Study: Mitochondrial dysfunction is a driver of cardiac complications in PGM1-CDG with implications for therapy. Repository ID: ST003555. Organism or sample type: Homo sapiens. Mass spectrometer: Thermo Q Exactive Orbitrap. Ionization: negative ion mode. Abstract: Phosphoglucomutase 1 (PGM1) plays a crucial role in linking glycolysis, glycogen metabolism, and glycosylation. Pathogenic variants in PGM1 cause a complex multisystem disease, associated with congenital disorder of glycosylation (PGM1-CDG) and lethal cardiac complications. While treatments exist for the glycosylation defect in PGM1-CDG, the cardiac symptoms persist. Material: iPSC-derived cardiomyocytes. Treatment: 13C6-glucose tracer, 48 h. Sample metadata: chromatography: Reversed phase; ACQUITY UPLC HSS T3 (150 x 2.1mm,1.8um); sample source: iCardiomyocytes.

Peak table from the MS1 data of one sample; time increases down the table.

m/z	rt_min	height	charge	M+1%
115.921	3.34	3.2e6	-	-
119.035	3.36	4.0e6	-	-
141.017	3.39	9.2e6	-	-
140.012	3.49	3.7e6	-	-
119.035	3.50	3.9e6	-	-
140.012	3.55	4.1e6	-	-
140.012	3.59	5.1e6	-	-
119.035	3.61	3.7e6	-	-
119.035	3.66	3.6e6	-	-
141.017	3.70	9.6e6	-	-
116.929	3.71	8.8e6	-	-
115.921	3.71	3.3e6	-	-
141.017	3.77	1.0e7	-	-
155.002	3.77	2.4e6	-	-
119.035	3.78	4.3e6	-	-
168.043	3.85	1.8e6	-	-
228.064	3.85	4.4e5	-	-
242.080	3.86	4.2e6	-	-
141.017	3.90	1.0e7	-	-
115.921	3.90	2.6e6	-	-
116.929	3.95	8.6e6	-	-
115.921	3.95	2.7e6	-	-
119.035	3.96	4.2e6	-	-
115.921	4.14	2.9e6	-	-
119.035	4.15	4.0e6	-	-
116.929	4.18	8.4e6	-	-
141.017	4.23	9.9e6	-	-
141.017	4.25	1.1e7	-	-
119.035	4.27	3.8e6	-	-
115.921	4.33	2.8e6	-	-
141.017	4.39	1.2e7	-	-
119.035	4.39	4.5e6	-	-
141.017	4.44	1.1e7	-	-
141.017	4.51	1.0e7	-	-
141.017	4.60	1.2e7	-	-
141.017	4.63	1.2e7	-	-
119.035	4.63	4.6e6	-	-
141.017	4.76	1.1e7	-	-
119.035	4.84	3.8e6	-	-
141.017	4.94	1.1e7	-	-
116.929	4.94	8.5e6	-	-
141.017	4.96	1.2e7	-	-
156.013	4.96	2.9e6	-	-
119.035	4.99	4.2e6	-	-
146.046	5.02	8.0e6	-	-
119.035	5.08	3.8e6	-	-
141.017	5.14	1.1e7	-	-
146.046	5.14	9.4e6	-	-
141.017	5.17	1.2e7	-	-
116.929	5.17	1.1e7	-	-
119.035	5.17	4.0e6	-	-
115.921	5.17	3.0e6	-	-
127.001	5.17	1.8e6	-	-
96.970	5.17	1.8e6	-	-
94.030	5.25	1.4e6	-	-
122.025	5.26	1.6e6	-	-
119.035	5.29	4.4e6	-	-
141.017	5.32	1.3e7	-	-
164.072	5.32	3.3e6	-	-
128.036	5.32	1.4e6	-	-
156.103	5.35	3.4e6	1	9
115.921	5.38	2.6e6	-	-
217.003	5.38	1.7e6	-	-
119.035	5.39	4.4e6	-	-
146.046	5.40	1.4e7	-	-
141.017	5.40	1.2e7	-	-
119.035	5.49	4.1e6	-	-
115.921	5.49	2.6e6	-	-
177.968	5.51	1.4e6	-	-
146.046	5.53	1.4e7	-	-
141.017	5.53	1.2e7	-	-
221.958	5.59	2.3e6	-	-
146.046	5.60	1.4e7	-	-
141.017	5.61	1.2e7	-	-
222.956	5.62	5.4e5	-	-
115.921	5.64	2.7e6	-	-
146.046	5.67	1.6e7	-	-
141.017	5.67	1.2e7	-	-
119.035	5.74	4.9e6	-	-
119.035	5.80	5.6e6	-	-
141.017	5.81	1.2e7	-	-
164.072	5.83	8.3e6	-	-
119.035	5.84	4.9e6	-	-
115.921	5.84	2.6e6	-	-
99.009	5.86	4.9e5	-	-
164.072	5.87	1.7e7	1	10
158.119	5.88	3.2e6	1	9
341.031	5.89	1.4e6	1	14
246.075	5.89	1.1e6	1	12
340.033	5.89	7.3e5	1	13
119.035	5.93	4.8e6	-	-
116.929	5.94	1.2e7	-	-
141.017	5.96	1.2e7	-	-
236.971	5.96	8.1e6	-	-
155.002	5.96	3.4e6	-	-
119.035	6.01	4.7e6	-	-
115.921	6.01	2.7e6	-	-
128.036	6.02	2.6e6	-	-
116.929	6.04	1.2e7	-	-
121.030	6.04	2.3e6	-	-
189.052	6.07	1.2e6	1	7
94.030	6.08	1.6e6	-	-
303.961	6.09	9.7e5	-	-
220.960	6.10	1.4e6	-	-
174.955	6.10	7.3e5	-	-
160.062	6.12	1.3e6	1	8
262.984	6.13	1.9e6	-	-
212.075	6.14	1.3e7	-	-
236.971	6.14	8.0e6	-	-
128.036	6.14	2.9e6	-	-
115.921	6.14	2.7e6	-	-
132.030	6.14	2.6e6	-	-
96.970	6.14	2.5e6	-	-
208.950	6.14	2.3e6	-	-
102.056	6.14	2.1e6	-	-
127.001	6.14	2.1e6	-	-
316.978	6.14	2.1e6	-	-
122.025	6.14	1.9e6	-	-
147.049	6.14	1.9e6	-	-
318.974	6.17	7.8e5	-	-
302.963	6.17	7.3e5	-	-
115.921	6.18	2.7e6	1	4
213.909	6.18	9.1e5	-	-
141.017	6.19	1.3e7	-	-
223.020	6.19	5.9e5	-	-
235.974	6.20	1.5e7	-	-
127.001	6.20	2.2e6	-	-
271.940	6.21	1.8e6	-	-
116.929	6.25	1.5e7	-	-
208.950	6.25	2.4e6	-	-
94.981	6.25	5.4e5	-	-
140.986	6.25	4.4e5	-	-
317.976	6.26	2.5e6	-	-
300.127	6.26	7.7e5	-	-
212.911	6.28	5.0e5	-	-
128.036	6.35	5.1e6	-	-
103.040	6.35	1.6e6	-	-
250.031	6.36	5.2e5	-	-
344.987	6.36	4.9e5	-	-
102.056	6.39	7.2e6	-	-
212.075	6.39	1.3e7	-	-
261.987	6.40	2.9e6	-	-
128.035	6.41	1.2e7	-	-
102.056	6.41	9.1e6	-	-
119.035	6.41	5.3e6	-	-
102.056	6.43	8.3e6	-	-
114.056	6.45	2.2e6	-	-
156.013	6.45	1.9e6	-	-
146.043	6.46	1.7e6	1	6
128.036	6.47	1.7e7	-	-
102.056	6.48	1.3e7	1	4
315.081	6.48	6.0e6	1	11
293.099	6.48	2.0e6	1	11
349.018	6.48	1.8e6	-	-
244.023	6.48	8.7e5	-	-
215.961	6.49	7.8e5	-	-
246.971	6.49	5.4e5	1	16
191.020	6.49	4.8e5	-	-
245.971	6.50	4.7e6	1	5
350.016	6.50	3.2e6	1	12
183.971	6.50	2.2e6	1	5
201.981	6.50	1.2e6	-	-
147.043	6.50	8.8e5	-	-
351.013	6.50	7.2e5	-	-
496.072	6.51	4.4e5	-	-
119.035	6.55	4.7e6	-	-
194.906	6.55	8.6e5	-	-
289.115	6.56	5.5e5	1	11
147.049	6.59	1.0e7	-	-
141.017	6.61	9.2e6	-	-
115.921	6.61	3.1e6	-	-
98.025	6.61	1.8e6	-	-
147.049	6.62	9.9e6	-	-
101.025	6.62	3.2e6	1	5
337.062	6.62	6.4e5	1	11
266.005	6.63	6.7e5	-	-
371.998	6.63	6.6e5	-	-
261.987	6.64	3.3e6	1	8
117.020	6.64	1.5e6	1	4
371.000	6.64	4.8e5	-	-
132.030	6.66	7.2e6	-	-
262.984	6.68	3.8e6	1	8
228.049	6.68	2.8e6	1	8
168.028	6.68	3.6e6	1	5
250.031	6.69	7.5e5	-	-
235.961	6.69	7.4e5	1	12
146.049	6.70	7.8e5	-	-
344.987	6.72	5.6e5	-	-
132.030	6.74	1.4e7	-	-
343.989	6.77	4.9e5	-	-
156.103	6.78	3.3e6	-	-
301.065	6.79	8.2e5	1	11
119.035	6.88	5.4e6	-	-
115.921	6.89	3.5e6	-	-
115.004	6.94	5.0e5	-	-
133.034	6.96	1.7e6	-	-
221.946	6.96	7.3e5	-	-
330.972	6.97	4.5e5	-	-
247.971	7.00	1.6e6	-	-
214.034	7.01	2.2e6	-	-
248.969	7.01	2.1e6	-	-
88.041	7.01	1.3e6	-	-
236.015	7.01	8.5e5	-	-
287.050	7.01	7.7e5	-	-
249.967	7.01	6.1e5	-	-
154.012	7.04	4.5e5	-	-
220.960	7.09	1.4e6	-	-
132.067	7.20	4.6e5	-	-
119.035	7.22	5.2e6	-	-
121.030	7.28	3.4e6	-	-
302.963	7.30	1.0e6	-	-
122.025	7.32	2.8e6	-	-
98.061	7.32	5.3e5	-	-
222.956	7.33	5.2e5	-	-
280.176	7.34	6.9e5	-	-
333.059	7.34	4.7e5	-	-
236.971	7.35	1.2e7	-	-
117.929	7.35	2.8e6	-	-
177.968	7.35	1.4e6	-	-
174.955	7.35	7.6e5	-	-
115.921	7.36	4.8e6	-	-
316.122	7.37	5.5e5	-	-
202.988	7.43	4.6e5	-	-
353.943	7.44	5.9e5	-	-
96.970	7.45	7.4e6	-	-
158.119	7.46	4.5e6	-	-
221.958	7.46	2.2e6	-	-
146.046	7.50	6.8e6	-	-
132.030	7.50	3.5e6	-	-
212.075	7.56	9.5e6	-	-
184.896	7.56	6.1e5	-	-
303.961	7.57	1.6e6	-	-
115.921	7.59	5.8e6	-	-
236.971	7.61	1.3e7	-	-
115.921	7.68	5.9e6	-	-
146.046	7.73	5.9e6	-	-
140.108	7.73	2.3e6	-	-
176.093	7.73	4.9e5	-	-
354.176	7.73	4.9e5	-	-
236.971	7.75	1.3e7	-	-
322.187	7.75	2.2e6	-	-
212.075	7.77	9.1e6	-	-
127.001	7.77	4.6e6	-	-
271.940	7.77	4.0e6	-	-
306.192	7.77	5.9e5	-	-
146.046	7.81	6.0e6	-	-
207.953	7.82	8.2e5	-	-
72.993	7.82	4.9e5	-	-
214.906	7.82	4.7e5	-	-
547.122	7.91	5.4e5	-	-
146.046	7.93	5.7e6	-	-
425.081	7.93	5.1e5	-	-
174.114	7.94	1.2e6	-	-
237.972	7.94	6.1e5	-	-
159.122	7.94	5.5e5	-	-
171.028	7.94	5.3e5	-	-
219.979	7.95	6.0e5	-	-
119.035	7.97	6.4e6	-	-
262.166	7.97	1.5e6	-	-
94.981	7.98	1.9e6	-	-
270.943	7.98	8.3e5	-	-
209.005	7.98	5.1e5	-	-
234.135	7.98	4.7e5	-	-
236.980	7.99	4.5e5	-	-
317.976	8.02	7.5e6	1	8
300.127	8.02	2.5e6	-	-
318.974	8.02	1.9e6	-	-
114.934	8.02	1.8e6	-	-
218.981	8.02	6.8e5	-	-
240.969	8.02	5.0e5	-	-
221.956	8.02	4.5e5	-	-
96.970	8.03	1.0e7	-	-
316.978	8.03	5.2e6	-	-
208.950	8.03	5.0e6	-	-
399.980	8.03	1.2e6	1	9
156.895	8.03	6.6e5	-	-
237.871	8.03	6.2e5	-	-
130.088	8.03	5.6e5	-	-
294.913	8.03	4.7e5	-	-
89.926	8.03	4.6e5	-	-
213.909	8.04	2.3e6	-	-
290.953	8.04	1.1e6	-	-
398.982	8.04	1.0e6	-	-
295.911	8.04	8.8e5	-	-
240.122	8.04	8.1e5	-	-
280.168	8.04	7.2e5	-	-
401.130	8.04	6.4e5	-	-
156.002	8.04	6.1e5	-	-
186.885	8.04	5.6e5	-	-
260.976	8.04	5.4e5	-	-
334.080	8.04	4.4e5	-	-
147.020	8.07	1.0e6	-	-
236.971	8.08	1.4e7	1	6
96.970	8.08	1.2e7	-	-
155.002	8.08	1.1e7	-	-
158.119	8.08	6.5e6	-	-
217.003	8.08	4.8e6	-	-
223.020	8.08	3.2e6	-	-
178.973	8.08	3.0e6	-	-
185.043	8.08	2.6e6	-	-
218.140	8.08	2.1e6	1	12
201.026	8.08	2.1e6	-	-
212.911	8.08	1.2e6	-	-
162.894	8.08	1.1e6	-	-
172.958	8.08	1.1e6	-	-
140.012	8.08	9.6e5	-	-
240.871	8.08	9.2e5	-	-
154.088	8.08	8.5e5	-	-
299.006	8.08	7.6e5	-	-
159.894	8.08	7.4e5	-	-
305.023	8.08	7.1e5	-	-
175.963	8.08	6.4e5	-	-
174.947	8.08	5.0e5	-	-
100.004	8.08	4.6e5	-	-
103.040	8.09	7.4e6	-	-
160.893	8.09	7.0e5	-	-
335.078	8.09	6.7e5	-	-
445.054	8.10	1.2e6	1	13
121.030	8.12	4.5e6	-	-
87.009	8.12	3.2e6	1	4
132.924	8.13	1.3e6	-	-
171.030	8.13	5.0e5	-	-
212.075	8.14	7.5e6	-	-
146.046	8.14	5.7e6	-	-
117.929	8.15	4.0e6	-	-
100.934	8.15	2.0e6	-	-
145.062	8.15	1.6e6	-	-
169.012	8.15	1.1e6	-	-
156.991	8.15	1.1e6	-	-
238.870	8.15	6.2e5	-	-
164.896	8.15	4.7e5	-	-
75.009	8.16	1.7e6	-	-
99.926	8.16	1.4e6	-	-
118.927	8.16	9.7e5	-	-
283.028	8.16	4.6e5	-	-
122.025	8.17	3.5e6	-	-
187.885	8.19	1.4e6	-	-
115.921	8.20	9.0e6	-	-
130.944	8.20	4.0e6	-	-
195.051	8.21	2.6e6	-	-
152.003	8.23	4.5e5	-	-
187.885	8.25	2.8e6	-	-
131.945	8.28	4.6e5	-	-
184.906	8.29	8.4e5	-	-
187.885	8.30	4.2e6	-	-
163.841	8.31	4.8e6	-	-
165.838	8.31	4.7e6	-	-
293.932	8.31	2.2e6	1	7
134.895	8.33	1.2e7	-	-
298.142	8.33	2.3e6	1	13
292.934	8.33	7.1e5	-	-
330.132	8.33	6.3e5	-	-
160.999	8.33	6.0e5	-	-
211.929	8.34	7.3e6	-	-
213.926	8.34	2.3e6	-	-
124.895	8.34	4.6e5	-	-
116.973	8.35	3.2e6	-	-
130.957	8.35	2.1e6	-	-
118.970	8.35	1.1e6	-	-
192.959	8.39	4.6e5	-	-
189.882	8.40	3.5e6	-	-
191.879	8.40	5.9e5	-	-
132.955	8.41	8.2e5	-	-
187.885	8.42	5.4e6	-	-
194.095	8.42	1.6e6	-	-
130.869	8.42	9.4e5	-	-
164.838	8.43	9.8e5	-	-
377.085	8.43	4.9e5	-	-
128.872	8.44	1.4e6	-	-
163.841	8.47	8.6e6	-	-
232.088	8.47	1.3e6	-	-
215.033	8.47	4.9e5	-	-
96.970	8.49	9.4e6	-	-
92.928	8.49	2.6e6	-	-
272.155	8.49	2.0e6	-	-
188.884	8.49	1.2e6	-	-
212.928	8.49	1.1e6	-	-
214.924	8.51	1.0e6	-	-
160.862	8.52	4.5e5	-	-
96.970	8.55	1.0e7	-	-
115.921	8.55	9.5e6	-	-
94.925	8.55	2.0e6	-	-
165.838	8.56	9.9e6	-	-
163.841	8.56	9.9e6	-	-
162.843	8.56	6.6e6	-	-
210.932	8.56	6.2e6	-	-
164.840	8.56	5.0e6	1	1
127.874	8.56	4.1e6	-	-
135.030	8.56	2.7e6	-	-
129.871	8.56	2.7e6	-	-
186.887	8.56	2.4e6	-	-
129.869	8.56	1.6e6	-	-
168.832	8.57	9.3e5	-	-
190.880	8.57	6.0e5	-	-
115.921	8.58	8.3e6	-	-
70.946	8.58	7.1e6	-	-
131.866	8.58	1.1e6	-	-
212.927	8.59	1.6e6	-	-
234.085	8.59	9.5e5	-	-
196.093	8.59	5.0e5	-	-
